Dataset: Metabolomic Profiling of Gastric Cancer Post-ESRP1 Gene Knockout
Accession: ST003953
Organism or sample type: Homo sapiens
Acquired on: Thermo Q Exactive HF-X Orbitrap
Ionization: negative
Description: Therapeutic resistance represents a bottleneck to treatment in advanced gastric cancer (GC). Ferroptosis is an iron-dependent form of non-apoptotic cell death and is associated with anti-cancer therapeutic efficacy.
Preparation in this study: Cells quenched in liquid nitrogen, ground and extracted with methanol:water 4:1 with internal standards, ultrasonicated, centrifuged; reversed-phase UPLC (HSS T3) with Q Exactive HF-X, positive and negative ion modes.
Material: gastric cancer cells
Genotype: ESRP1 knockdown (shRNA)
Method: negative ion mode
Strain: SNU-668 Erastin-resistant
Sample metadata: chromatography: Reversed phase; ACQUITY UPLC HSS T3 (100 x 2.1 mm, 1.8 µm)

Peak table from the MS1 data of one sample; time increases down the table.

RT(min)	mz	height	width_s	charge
0.58	318.8765	1.0e6	4	-
0.58	298.0695	1.0e6	7	-
0.58	190.9722	9.8e5	6	-
0.58	136.0273	9.5e5	7	-
0.58	237.9884	8.7e5	5	-
0.58	112.0394	6.5e5	6	-
0.58	231.9991	6.1e5	6	-
0.58	72.9920	5.5e5	3	-
0.58	247.9938	5.4e5	6	-
0.58	285.0726	5.4e5	3	-
0.58	112.0223	5.4e5	5	-
0.58	80.9622	4.1e5	7	-
0.58	152.9949	4.0e5	5	-
0.59	116.0706	3.1e6	12	-
0.59	341.0387	2.7e6	3	-
0.59	96.9505	2.6e6	6	-
0.59	352.8609	2.4e6	5	-
0.59	272.0895	2.1e6	4	-
0.59	342.0437	1.6e6	4	-
0.59	365.0500	1.6e6	3	-
0.59	302.0514	1.5e6	3	-
0.59	303.0832	1.5e6	3	-
0.59	191.0190	1.4e6	4	-
0.59	344.0321	1.1e6	4	-
0.59	343.9944	1.1e6	6	-
0.59	426.0356	1.0e6	3	-
0.59	252.9729	1.0e6	3	-
0.59	378.0122	9.5e5	4	-
0.59	434.8639	9.4e5	3	-
0.59	404.0530	9.2e5	2	-
0.59	259.9706	8.9e5	6	-
0.59	330.8790	8.6e5	4	-
0.59	448.0169	8.4e5	6	-
0.59	408.9914	7.8e5	6	-
0.59	387.0319	7.3e5	5	-
0.59	249.0028	6.5e5	4	-
0.59	245.1140	6.0e5	5	-
0.59	293.9995	6.0e5	4	-
0.59	450.8377	5.5e5	2	-
0.59	226.0117	5.5e5	3	-
0.59	116.0342	5.5e5	9	-
0.59	231.0315	5.3e5	7	-
0.59	315.9810	5.0e5	3	-
0.59	218.9323	3.1e5	2	-
0.60	148.0429	3.1e6	6	-
0.60	153.8677	2.2e6	6	-
0.60	98.9728	1.5e6	12	-
0.60	726.0319	1.2e6	4	-
0.60	240.0510	6.9e5	4	-
0.60	184.9849	6.8e5	7	-
0.60	748.0131	6.4e5	6	-
0.60	292.9234	5.1e5	3	-
0.60	96.9858	2.2e6	3	-
0.60	78.9710	7.5e5	10	-
0.60	686.0134	6.3e5	8	-
0.60	304.8956	4.1e5	3	-
0.60	685.0058	3.9e5	3	-
0.61	216.9188	1.3e6	4	-
0.61	402.9940	1.0e6	12	-
0.61	587.0285	8.6e5	7	-
0.61	98.9548	7.4e5	11	-
0.61	338.9881	6.2e5	6	-
0.61	193.8150	6.1e5	5	-
0.61	78.9454	4.2e5	5	-
0.62	628.0551	2.7e6	10	1
0.62	201.8014	9.9e5	6	-
0.62	184.9436	7.0e5	9	-
0.62	421.0050	5.6e5	10	-
0.62	742.0056	3.3e5	2	-
0.62	125.8722	3.1e5	11	-
0.63	164.8353	2.1e6	10	-
0.63	244.9471	6.6e5	5	-
0.63	154.9178	6.0e5	46	-
0.63	158.8458	4.9e5	9	-
0.63	146.9694	4.5e5	3	-
0.64	644.0289	8.8e5	11	-
0.64	603.0029	3.4e5	9	-
0.64	304.9893	3.2e5	12	-
0.64	182.9465	8.4e5	7	-
0.64	204.9411	5.9e5	16	-
0.64	535.0357	4.6e5	6	-
0.64	448.0029	3.8e5	6	-
0.65	382.9837	3.7e5	4	-
0.65	233.1543	2.8e5	6	-
0.66	427.0245	4.4e5	12	-
0.67	604.0688	6.1e5	6	-
0.67	206.9382	3.5e5	14	-
0.67	140.9171	3.2e5	5	-
0.67	207.0504	3.0e5	4	-
0.68	324.0318	2.0e6	5	-
0.68	426.0215	3.0e6	11	-
0.68	601.0083	1.2e6	15	-
0.68	442.0162	6.2e5	8	-
0.68	349.0154	2.9e5	6	-
0.69	164.9530	1.1e6	13	-
0.69	117.9276	7.5e5	31	-
0.69	299.0021	4.8e5	10	-
0.70	613.1386	1.0e6	3	-
0.70	89.2450	6.0e5	7	-
0.70	88.8019	5.8e5	3	-
